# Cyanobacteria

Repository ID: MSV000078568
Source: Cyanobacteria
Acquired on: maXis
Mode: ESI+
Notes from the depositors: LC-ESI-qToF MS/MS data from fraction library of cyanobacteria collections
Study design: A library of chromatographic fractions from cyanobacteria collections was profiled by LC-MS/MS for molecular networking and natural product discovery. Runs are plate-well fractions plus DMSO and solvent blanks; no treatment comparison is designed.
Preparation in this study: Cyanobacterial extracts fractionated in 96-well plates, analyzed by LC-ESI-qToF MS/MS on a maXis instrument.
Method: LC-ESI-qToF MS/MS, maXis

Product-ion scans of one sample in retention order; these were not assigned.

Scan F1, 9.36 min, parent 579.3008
#m/z | INTENSITY
174.136 | 9
227.148 | 7
261.187 | 7
281.223 | 7
301.097 | 8
332.218 | 8
373.212 | 11
407.213 | 9
408.231 | 7
444.196 | 10
460.217 | 26
461.235 | 12
462.233 | 7
464.204 | 9
474.195 | 7
477.218 | 7
482.334 | 7
533.260 | 9
551.281 | 12
561.280 | 31
562.285 | 29
579.296 | 100

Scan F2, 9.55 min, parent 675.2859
#m/z | INTENSITY
310.135 | 11
317.220 | 12
398.252 | 14
421.251 | 16
473.215 | 11
481.228 | 13
487.206 | 12
503.254 | 15
535.265 | 30
536.267 | 13
544.260 | 11
549.286 | 69
550.286 | 54
551.287 | 11
571.268 | 32
585.245 | 18
599.272 | 18
617.276 | 13
631.298 | 24
642.433 | 32
673.441 | 12
675.281 | 100

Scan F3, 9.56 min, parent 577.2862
#m/z | INTENSITY
205.046 | 6
326.126 | 6
384.257 | 6
421.245 | 10
433.202 | 10
434.238 | 6
447.214 | 13
460.234 | 6
521.251 | 11
521.288 | 17
522.258 | 12
523.273 | 7
531.238 | 8
549.288 | 14
550.260 | 9
550.276 | 6
551.294 | 10
561.285 | 19
562.299 | 16
574.456 | 7
575.385 | 7
577.279 | 100

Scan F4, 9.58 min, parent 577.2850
#m/z | INTENSITY
158.965 | 8
226.952 | 5
297.111 | 5
315.210 | 3
420.221 | 3
435.257 | 3
447.216 | 3
461.206 | 5
461.282 | 3
477.207 | 5
488.217 | 4
521.260 | 3
521.300 | 6
531.228 | 4
533.248 | 3
549.287 | 11
561.285 | 16
562.287 | 14
572.323 | 3
574.443 | 5
575.432 | 4
577.280 | 100

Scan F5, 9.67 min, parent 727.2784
#m/z | INTENSITY
149.982 | 9
429.099 | 8
451.112 | 8
536.967 | 8
537.227 | 10
583.255 | 9
599.261 | 8
616.297 | 10
621.241 | 51
622.244 | 20
627.255 | 18
628.252 | 23
639.252 | 12
642.267 | 14
651.253 | 15
659.282 | 100
660.284 | 59
661.283 | 16
681.260 | 47
682.266 | 21
725.390 | 8
725.498 | 13

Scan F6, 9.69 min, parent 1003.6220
#m/z | INTENSITY
659.284 | 100
660.287 | 37
661.291 | 11

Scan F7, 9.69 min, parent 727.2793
#m/z | INTENSITY
241.109 | 10
296.939 | 12
367.314 | 14
381.298 | 13
400.443 | 10
434.132 | 9
440.111 | 11
557.343 | 11
599.261 | 29
600.258 | 14
615.275 | 12
621.244 | 38
621.362 | 10
622.237 | 19
627.246 | 28
659.286 | 100
660.288 | 49
661.311 | 14
661.475 | 11
681.264 | 29
682.272 | 12
725.384 | 25

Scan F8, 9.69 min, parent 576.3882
#m/z | INTENSITY
175.001 | 7
190.118 | 8
241.060 | 8
252.056 | 7
339.124 | 10
346.790 | 7
369.950 | 7
385.061 | 10
400.033 | 9
505.317 | 8
528.016 | 9
532.232 | 9
541.330 | 8
561.298 | 8
565.388 | 9
566.396 | 9
573.378 | 9
573.434 | 11
573.902 | 10
574.420 | 8
574.482 | 10
576.383 | 100

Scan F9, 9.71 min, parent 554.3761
#m/z | INTENSITY
147.115 | 9
166.092 | 8
212.053 | 9
214.040 | 7
217.123 | 9
236.906 | 8
249.177 | 7
258.182 | 8
277.043 | 7
294.076 | 11
358.280 | 7
385.292 | 11
412.339 | 8
417.333 | 7
428.267 | 8
472.714 | 8
543.374 | 7
551.348 | 9
551.814 | 9
552.364 | 11
552.629 | 9
554.372 | 100

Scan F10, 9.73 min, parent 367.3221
#m/z | INTENSITY
101.904 | 3
145.102 | 4
184.169 | 3
185.953 | 3
220.083 | 3
257.057 | 3
263.117 | 3
269.048 | 3
283.066 | 3
320.900 | 3
324.174 | 4
327.144 | 4
329.077 | 13
330.059 | 5
331.082 | 3
338.193 | 3
347.085 | 28
356.997 | 3
365.104 | 3
365.162 | 4
365.194 | 8
367.318 | 100

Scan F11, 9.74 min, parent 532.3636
#m/z | INTENSITY
107.047 | 11
158.962 | 10
205.114 | 10
207.097 | 9
226.955 | 11
313.167 | 12
329.239 | 11
395.223 | 11
399.249 | 10
470.362 | 15
486.688 | 11
514.354 | 12
515.379 | 10
522.364 | 10
522.884 | 10
529.378 | 17
529.828 | 13
529.872 | 11
530.273 | 11
530.321 | 9
530.432 | 9
532.357 | 100

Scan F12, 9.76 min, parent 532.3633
#m/z | INTENSITY
127.035 | 4
185.132 | 4
275.168 | 4
388.741 | 4
395.223 | 4
395.844 | 4
402.796 | 4
463.914 | 4
465.246 | 7
470.361 | 8
471.355 | 4
493.123 | 5
496.315 | 4
521.361 | 6
522.371 | 4
529.321 | 4
529.371 | 8
529.817 | 12
529.881 | 9
530.322 | 6
530.370 | 13
532.359 | 100

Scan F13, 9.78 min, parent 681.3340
#m/z | INTENSITY
271.017 | 4
329.245 | 5
475.202 | 4
476.220 | 5
502.230 | 5
532.351 | 5
548.283 | 7
576.268 | 5
585.245 | 5
585.261 | 4
586.255 | 6
603.296 | 12
603.351 | 5
604.299 | 8
632.297 | 4
635.287 | 17
663.334 | 9
678.462 | 5
679.366 | 6
679.412 | 4
679.449 | 6
681.328 | 100

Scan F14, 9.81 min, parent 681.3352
#m/z | INTENSITY
226.954 | 6
331.094 | 5
385.118 | 5
403.100 | 7
430.916 | 7
475.199 | 6
484.215 | 6
548.274 | 8
558.248 | 5
585.251 | 7
607.280 | 6
609.444 | 5
613.330 | 5
626.767 | 5
631.279 | 6
635.286 | 17
662.350 | 5
663.331 | 12
677.445 | 18
678.479 | 13
679.438 | 11
681.328 | 100

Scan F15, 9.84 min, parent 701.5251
#m/z | INTENSITY
226.954 | 19
229.156 | 11
252.053 | 8
273.191 | 9
308.074 | 9
314.109 | 9
318.134 | 8
321.189 | 9
334.128 | 9
357.110 | 8
362.928 | 10
405.129 | 11
427.374 | 8
430.915 | 14
432.893 | 8
489.364 | 9
490.366 | 16
556.455 | 8
588.430 | 25
602.442 | 15
681.396 | 8
701.519 | 100

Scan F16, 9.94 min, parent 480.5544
#m/z | INTENSITY
128.949 | 8
149.094 | 7
159.113 | 9
167.106 | 10
182.160 | 9
227.181 | 7
228.271 | 11
262.137 | 9
371.230 | 12
412.343 | 8
420.253 | 8
426.207 | 10
442.047 | 7
445.262 | 10
475.170 | 7
478.378 | 7
480.550 | 100

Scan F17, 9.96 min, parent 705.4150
#m/z | INTENSITY
123.118 | 7
217.149 | 9
226.951 | 19
313.076 | 7
313.175 | 7
328.095 | 7
377.128 | 8
382.983 | 6
409.105 | 13
410.105 | 9
424.105 | 6
427.110 | 30
428.113 | 14
429.116 | 7
430.911 | 30
451.486 | 6
464.558 | 7
566.865 | 9
566.898 | 10
703.463 | 7
703.516 | 7
705.409 | 100

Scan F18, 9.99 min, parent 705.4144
#m/z | INTENSITY
175.072 | 7
215.081 | 8
226.954 | 19
263.130 | 9
294.936 | 7
340.110 | 7
345.117 | 7
356.095 | 7
362.220 | 8
362.918 | 12
368.088 | 7
381.205 | 7
409.221 | 7
420.792 | 7
427.119 | 36
428.112 | 10
430.915 | 14
632.730 | 8
701.474 | 8
702.393 | 10
703.534 | 13
705.411 | 100

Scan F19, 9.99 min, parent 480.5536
#m/z | INTENSITY
155.084 | 7
231.200 | 7
237.170 | 8
256.302 | 13
281.259 | 6
298.863 | 7
324.855 | 6
331.246 | 8
334.416 | 6
360.314 | 6
399.285 | 6
405.397 | 7
440.073 | 9
441.030 | 7
442.288 | 6
444.299 | 8
477.317 | 12
478.277 | 7
478.321 | 24
478.547 | 9
478.760 | 6
480.548 | 100

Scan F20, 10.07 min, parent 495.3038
#m/z | INTENSITY
145.850 | 2
158.965 | 2
175.154 | 2
189.860 | 3
220.940 | 2
226.952 | 11
230.079 | 3
261.120 | 2
278.795 | 2
288.921 | 4
294.937 | 5
301.117 | 2
308.155 | 3
349.713 | 3
407.287 | 3
453.373 | 4
458.546 | 2
459.246 | 2
463.773 | 3
492.382 | 2
492.548 | 5
495.300 | 100

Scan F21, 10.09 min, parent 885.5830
#m/z | INTENSITY
413.264 | 40
414.268 | 15
453.369 | 4
495.300 | 100
496.302 | 31
497.308 | 11

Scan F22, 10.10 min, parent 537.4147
#m/z | INTENSITY
495.299 | 100
496.299 | 36
497.305 | 11
537.410 | 19

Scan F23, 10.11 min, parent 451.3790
#m/z | INTENSITY
123.083 | 4
142.952 | 5
146.018 | 5
158.965 | 5
182.897 | 4
226.952 | 6
339.029 | 5
353.082 | 5
364.957 | 5
371.181 | 6
383.201 | 5
403.208 | 5
409.761 | 4
413.265 | 22
413.310 | 6
416.322 | 4
430.821 | 5
442.089 | 4
448.266 | 4
449.185 | 5
449.387 | 4
451.377 | 100

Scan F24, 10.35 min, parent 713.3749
#m/z | INTENSITY
90.977 | 9
158.963 | 17
171.118 | 9
177.127 | 9
191.143 | 9
226.950 | 18
228.964 | 10
263.163 | 9
329.243 | 10
336.271 | 10
374.012 | 9
389.067 | 9
403.228 | 9
435.265 | 9
518.259 | 10
535.271 | 53
536.271 | 13
537.269 | 11
685.387 | 9
709.352 | 9
711.461 | 13
713.369 | 100

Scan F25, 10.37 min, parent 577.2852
#m/z | INTENSITY
137.095 | 2
152.090 | 2
226.950 | 3
231.052 | 2
264.913 | 3
296.072 | 2
306.891 | 4
421.238 | 3
461.208 | 3
475.253 | 2
476.218 | 4
487.235 | 2
488.215 | 5
488.256 | 4
503.242 | 12
504.245 | 9
505.246 | 2
521.247 | 3
549.286 | 25
550.289 | 5
575.379 | 6
577.280 | 100

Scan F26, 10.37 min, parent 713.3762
#m/z | INTENSITY
177.134 | 7
226.949 | 12
307.118 | 7
348.025 | 7
363.082 | 7
373.200 | 6
435.148 | 7
439.080 | 6
447.217 | 7
457.222 | 6
462.245 | 7
507.276 | 9
510.873 | 8
519.272 | 9
535.270 | 19
536.274 | 10
669.376 | 7
685.377 | 10
686.375 | 9
710.455 | 8
711.472 | 8
713.366 | 100

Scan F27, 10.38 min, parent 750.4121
#m/z | INTENSITY
206.045 | 12
226.949 | 35
255.108 | 10
332.189 | 9
367.073 | 10
375.167 | 9
396.875 | 9
403.144 | 10
438.163 | 9
462.283 | 9
495.279 | 9
505.380 | 11
599.248 | 10
683.451 | 10
694.349 | 11
709.378 | 100
710.382 | 34
711.380 | 53
712.383 | 27
715.908 | 13
746.866 | 15
748.521 | 12

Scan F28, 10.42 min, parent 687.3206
#m/z | INTENSITY
309.081 | 7
346.319 | 6
350.163 | 6
355.091 | 8
370.123 | 5
405.132 | 22
406.136 | 8
410.353 | 6
541.219 | 11
542.225 | 11
556.244 | 7
559.259 | 7
599.256 | 8
600.255 | 5
656.308 | 9
657.289 | 10
658.308 | 11
683.449 | 9
684.434 | 18
684.495 | 8
685.458 | 14
687.314 | 100

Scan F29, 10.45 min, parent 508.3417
#m/z | INTENSITY
159.048 | 71
199.091 | 68
215.100 | 76
230.038 | 100
256.292 | 57
277.215 | 68
300.172 | 81
301.173 | 54
326.011 | 56
371.162 | 56
374.231 | 64
402.241 | 62
424.130 | 61
438.230 | 65
449.813 | 82
453.790 | 54
499.362 | 74
505.338 | 60
505.376 | 99
505.819 | 54
506.333 | 76
506.400 | 60

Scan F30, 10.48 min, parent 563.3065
#m/z | INTENSITY
109.101 | 10
158.962 | 7
226.953 | 22
226.986 | 7
282.094 | 19
294.941 | 13
358.160 | 10
362.920 | 18
430.909 | 17
448.219 | 10
448.261 | 8
461.233 | 11
469.362 | 8
486.362 | 8
490.379 | 7
493.421 | 7
497.221 | 9
535.266 | 18
535.297 | 20
560.396 | 9
561.398 | 18
563.302 | 100

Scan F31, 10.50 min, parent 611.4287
#m/z | INTENSITY
158.968 | 3
178.999 | 3
181.076 | 3
226.950 | 5
271.178 | 4
281.199 | 3
301.224 | 4
326.881 | 3
330.739 | 3
530.315 | 4
533.385 | 3
541.821 | 4
573.538 | 4
577.381 | 4
582.389 | 3
590.375 | 3
600.953 | 3
608.948 | 4
609.092 | 3
609.396 | 5
609.463 | 5
611.424 | 100

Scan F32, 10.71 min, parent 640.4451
#m/z | INTENSITY
132.946 | 24
214.154 | 24
226.952 | 18
228.028 | 39
228.961 | 25
231.004 | 19
242.911 | 24
308.851 | 19
330.255 | 23
360.099 | 18
429.748 | 20
441.298 | 19
447.899 | 20
460.227 | 20
535.355 | 21
558.237 | 19
569.323 | 22
598.440 | 21
637.409 | 33
638.310 | 21
638.476 | 19
640.438 | 100

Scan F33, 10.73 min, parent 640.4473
#m/z | INTENSITY
158.965 | 10
166.020 | 10
211.144 | 10
228.026 | 14
251.037 | 10
252.876 | 11
362.925 | 13
363.069 | 11
371.159 | 13
404.929 | 12
454.961 | 14
502.940 | 10
506.320 | 16
568.383 | 10
574.316 | 16
621.680 | 10
625.751 | 10
632.585 | 12
637.309 | 12
637.354 | 10
637.535 | 10
640.445 | 100

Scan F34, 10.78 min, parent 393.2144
#m/z | INTENSITY
158.967 | 60
167.034 | 44
226.952 | 100
227.172 | 35
343.381 | 41
350.342 | 37
359.166 | 44
390.253 | 32
391.153 | 28
391.199 | 46

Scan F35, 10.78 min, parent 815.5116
#m/z | INTENSITY
90.979 | 31
135.119 | 36
173.152 | 30
197.978 | 27
200.143 | 28
226.950 | 100
243.116 | 29
295.186 | 30
323.168 | 30
337.089 | 31
362.914 | 38
364.892 | 29
430.916 | 39
441.297 | 74
517.251 | 30
622.360 | 29
649.318 | 31
657.907 | 28
718.314 | 29
746.344 | 28
786.055 | 29
813.598 | 34

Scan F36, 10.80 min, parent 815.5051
#m/z | INTENSITY
81.087 | 26
158.965 | 38
200.951 | 27
223.090 | 27
226.951 | 100
323.250 | 26
362.921 | 26
441.296 | 26
442.301 | 30
459.352 | 25
515.901 | 35
546.844 | 25
597.689 | 25
751.583 | 25
753.816 | 26
782.537 | 26
786.082 | 29
810.556 | 37
811.524 | 32
811.573 | 26
813.467 | 27
813.531 | 42

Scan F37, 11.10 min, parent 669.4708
#m/z | INTENSITY
90.981 | 6
136.113 | 4
158.961 | 9
214.157 | 5
226.952 | 20
228.955 | 4
284.266 | 5
294.937 | 5
326.832 | 5
337.938 | 4
352.906 | 5
465.206 | 5
466.207 | 4
498.901 | 6
505.362 | 5
566.908 | 8
590.240 | 4
640.440 | 9
660.467 | 5
666.984 | 9
667.407 | 6
669.465 | 100

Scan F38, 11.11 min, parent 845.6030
#m/z | INTENSITY
158.963 | 9
200.952 | 8
226.950 | 12
236.977 | 10
256.956 | 9
282.978 | 9
300.990 | 10
319.153 | 11
352.903 | 9
353.797 | 10
401.233 | 10
408.276 | 9
437.185 | 8
444.800 | 8
485.350 | 8
566.889 | 8
712.095 | 9
841.541 | 10
842.502 | 9
843.507 | 12
843.591 | 9
845.593 | 100

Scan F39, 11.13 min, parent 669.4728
#m/z | INTENSITY
100.118 | 5
158.961 | 6
226.951 | 15
235.131 | 8
245.995 | 4
249.107 | 4
250.129 | 4
283.257 | 4
284.268 | 4
311.297 | 6
334.995 | 4
362.926 | 9
430.915 | 9
469.929 | 4
566.879 | 4
569.318 | 4
666.629 | 4
666.998 | 5
667.404 | 5
667.490 | 7
667.561 | 4
669.464 | 100

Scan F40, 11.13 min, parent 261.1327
#m/z | INTENSITY
142.951 | 4
199.186 | 6
259.073 | 7
259.113 | 4
261.131 | 100

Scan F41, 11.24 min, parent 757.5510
#m/z | INTENSITY
200.949 | 4
216.920 | 5
226.949 | 11
302.030 | 5
315.101 | 4
349.218 | 5
416.163 | 4
420.898 | 5
456.843 | 5
469.931 | 4
485.903 | 4
498.891 | 4
521.338 | 5
556.869 | 8
672.460 | 5
691.245 | 5
712.498 | 4
747.937 | 4
754.456 | 5
755.465 | 6
755.533 | 5
757.544 | 100

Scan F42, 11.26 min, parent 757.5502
#m/z | INTENSITY
158.947 | 3
158.965 | 4
207.028 | 3
216.926 | 3
218.915 | 3
226.954 | 3
235.090 | 3
265.969 | 4
292.950 | 3
329.172 | 3
345.043 | 3
348.972 | 3
355.239 | 3
381.982 | 3
439.493 | 3
488.886 | 3
498.895 | 3
605.926 | 3
753.421 | 3
754.570 | 3
755.457 | 5
757.542 | 100

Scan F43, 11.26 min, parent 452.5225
#m/z | INTENSITY
166.089 | 100
242.272 | 61
256.298 | 61
320.868 | 66
329.849 | 63
369.250 | 90
373.161 | 69
383.072 | 98
385.233 | 61
413.265 | 61
450.210 | 78

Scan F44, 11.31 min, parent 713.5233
#m/z | INTENSITY
125.098 | 5
158.964 | 8
158.985 | 5
178.129 | 5
184.889 | 5
222.099 | 5
226.952 | 6
230.122 | 5
271.070 | 5
280.096 | 5
301.149 | 5
339.150 | 5
353.165 | 5
422.881 | 5
430.916 | 10
578.841 | 5
678.506 | 5
689.144 | 5
709.468 | 5
711.428 | 6
711.497 | 7
713.516 | 100

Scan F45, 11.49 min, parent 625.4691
#m/z | INTENSITY
226.947 | 100
251.144 | 52
282.314 | 72
283.319 | 46
311.297 | 91
320.875 | 51
339.329 | 48
340.358 | 76
351.957 | 45
353.789 | 47
362.940 | 53
391.914 | 45
429.314 | 52
435.323 | 49
445.014 | 48
503.359 | 45
520.586 | 47
521.583 | 46
556.756 | 55
577.366 | 53
622.676 | 76
623.378 | 90

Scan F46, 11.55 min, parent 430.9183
#m/z | INTENSITY
90.974 | 6
133.084 | 6
149.101 | 6
151.953 | 7
158.963 | 27
165.086 | 6
189.088 | 7
207.103 | 8
226.950 | 100
227.956 | 11
228.952 | 7
246.092 | 6
265.950 | 6
295.111 | 7
311.294 | 6
362.946 | 7
373.311 | 6
384.410 | 6
397.232 | 6
429.149 | 6
429.317 | 15
429.371 | 19

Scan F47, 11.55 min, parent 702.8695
#m/z | INTENSITY
158.964 | 23
197.085 | 8
226.951 | 100
263.230 | 10
296.957 | 10
307.069 | 8
362.924 | 25
430.913 | 71
431.918 | 17
498.897 | 27
566.895 | 15
567.887 | 9
591.381 | 11
649.617 | 8
662.550 | 8
669.479 | 11
669.973 | 8
698.490 | 12
698.988 | 62
699.406 | 8
699.486 | 53
699.994 | 17

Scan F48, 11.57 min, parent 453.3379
#m/z | INTENSITY
142.937 | 9
187.037 | 54
188.045 | 8
189.039 | 9
206.045 | 8
215.253 | 8
242.267 | 9
242.292 | 10
243.284 | 8
252.876 | 8
261.023 | 9
284.279 | 8
320.859 | 9
326.889 | 11
371.154 | 10
414.290 | 11
422.153 | 8
450.268 | 9
450.312 | 10
450.751 | 8
451.181 | 9
453.333 | 100

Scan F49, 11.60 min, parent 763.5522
#m/z | INTENSITY
147.045 | 13
163.115 | 10
195.132 | 7
200.952 | 8
226.952 | 18
261.146 | 8
305.969 | 10
318.180 | 47
319.186 | 7
329.248 | 8
355.236 | 8
362.922 | 14
468.345 | 9
475.865 | 8
495.864 | 7
496.560 | 8
530.453 | 10
626.800 | 9
759.448 | 8
760.857 | 10
761.532 | 10
763.546 | 100

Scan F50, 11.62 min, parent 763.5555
#m/z | INTENSITY
134.041 | 2
147.040 | 4
158.963 | 2
177.113 | 2
226.952 | 6
242.924 | 2
247.170 | 2
259.162 | 2
318.181 | 18
319.185 | 7
327.256 | 2
334.416 | 2
362.929 | 5
430.911 | 5
446.893 | 2
494.555 | 2
745.545 | 3
746.548 | 2
759.427 | 2
760.847 | 2
761.564 | 2
763.547 | 100

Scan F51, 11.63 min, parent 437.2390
#m/z | INTENSITY
174.031 | 11
186.233 | 9
226.953 | 13
242.924 | 10
301.176 | 8
367.318 | 7
371.163 | 14
372.153 | 5
388.861 | 9
395.251 | 7
417.252 | 8
431.887 | 10
435.195 | 8
435.283 | 9
435.394 | 11
437.236 | 100

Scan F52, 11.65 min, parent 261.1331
#m/z | INTENSITY
178.983 | 5
190.973 | 5
209.159 | 6
216.048 | 5
259.152 | 4
259.280 | 4
261.131 | 100

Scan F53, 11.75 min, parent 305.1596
#m/z | INTENSITY
170.957 | 5
205.123 | 5
236.907 | 7
244.148 | 6
303.143 | 8
305.157 | 100

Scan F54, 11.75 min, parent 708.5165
#m/z | INTENSITY
158.960 | 9
204.039 | 12
226.949 | 16
296.741 | 10
362.932 | 16
378.912 | 9
430.916 | 10
439.199 | 13
495.269 | 62
496.270 | 30
551.324 | 50
552.326 | 20
552.391 | 11
607.395 | 29
609.392 | 12
663.452 | 75
664.460 | 36
665.478 | 10
666.449 | 11
692.115 | 10
705.521 | 13
708.513 | 100

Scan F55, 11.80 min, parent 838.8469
#m/z | INTENSITY
129.918 | 8
129.989 | 9
147.004 | 8
158.964 | 13
173.078 | 69
174.082 | 13
175.080 | 8
178.161 | 9
226.818 | 8
226.950 | 100
227.952 | 8
294.942 | 10
362.933 | 10
430.915 | 8
430.978 | 8
566.891 | 22
567.908 | 8
634.882 | 9
686.448 | 8
702.860 | 26
772.494 | 10
838.844 | 11

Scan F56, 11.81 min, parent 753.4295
#m/z | INTENSITY
94.067 | 5
216.921 | 5
247.828 | 6
255.977 | 4
299.276 | 5
337.897 | 5
362.930 | 6
424.761 | 6
430.916 | 7
447.903 | 5
476.173 | 5
634.895 | 7
657.320 | 5
685.433 | 100
686.184 | 7
686.438 | 37
687.196 | 5
687.443 | 18
688.454 | 7
689.441 | 5
723.522 | 5
753.421 | 16

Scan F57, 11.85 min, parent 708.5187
#m/z | INTENSITY
383.141 | 8
439.202 | 31
440.205 | 7
495.266 | 100
496.270 | 41
497.275 | 10
551.328 | 54
552.334 | 24
553.336 | 5
607.391 | 18
608.393 | 7
663.454 | 67
664.456 | 30
665.458 | 9
708.511 | 71

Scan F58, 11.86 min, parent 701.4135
#m/z | INTENSITY
158.964 | 39
159.976 | 10
166.102 | 13
183.126 | 13
200.952 | 10
223.025 | 10
226.952 | 85
353.842 | 10
356.407 | 12
362.923 | 29
430.915 | 100
431.922 | 11
498.902 | 30
498.945 | 12
566.888 | 29
673.476 | 11
685.429 | 11
698.485 | 25
698.701 | 10
698.984 | 29
699.483 | 20
701.408 | 55

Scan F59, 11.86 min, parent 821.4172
#m/z | INTENSITY
146.116 | 8
154.120 | 8
157.139 | 10
161.109 | 15
164.143 | 11
165.139 | 12
190.165 | 9
226.948 | 15
243.939 | 10
494.345 | 11
547.409 | 9
681.516 | 10
685.299 | 9
685.433 | 100
686.435 | 55
687.443 | 23
690.006 | 10
786.067 | 9
817.472 | 9
818.520 | 17
818.592 | 11
821.408 | 11

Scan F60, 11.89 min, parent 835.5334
#m/z | INTENSITY
158.962 | 7
168.137 | 7
173.077 | 100
174.078 | 7
175.120 | 16
176.129 | 9
216.262 | 7
226.952 | 60
227.957 | 12
362.928 | 26
372.366 | 8
421.805 | 7
430.918 | 14
498.906 | 13
553.385 | 7
566.893 | 16
592.887 | 7
634.882 | 23
685.442 | 10
702.861 | 30
770.849 | 9
781.581 | 7

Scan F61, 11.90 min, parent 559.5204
#m/z | INTENSITY
213.158 | 7
216.928 | 7
226.953 | 14
284.305 | 6
301.228 | 7
326.856 | 9
362.921 | 7
363.149 | 7
371.241 | 9
381.687 | 7
420.897 | 7
434.883 | 6
521.788 | 6
524.861 | 7
529.339 | 8
533.247 | 6
555.869 | 10
556.533 | 5
559.517 | 100

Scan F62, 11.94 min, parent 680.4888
#m/z | INTENSITY
124.089 | 32
191.102 | 37
204.989 | 36
226.950 | 74
226.992 | 33
243.945 | 35
263.130 | 38
311.290 | 47
336.921 | 37
362.917 | 39
383.131 | 33
430.903 | 33
495.260 | 71
496.270 | 50
564.011 | 35
615.339 | 39
633.541 | 34
643.928 | 32
663.447 | 59
664.445 | 100
677.447 | 32
680.496 | 71

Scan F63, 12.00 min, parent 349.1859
#m/z | INTENSITY
193.169 | 45
249.226 | 55
279.283 | 49
347.302 | 41
347.342 | 65
347.377 | 59
347.414 | 100
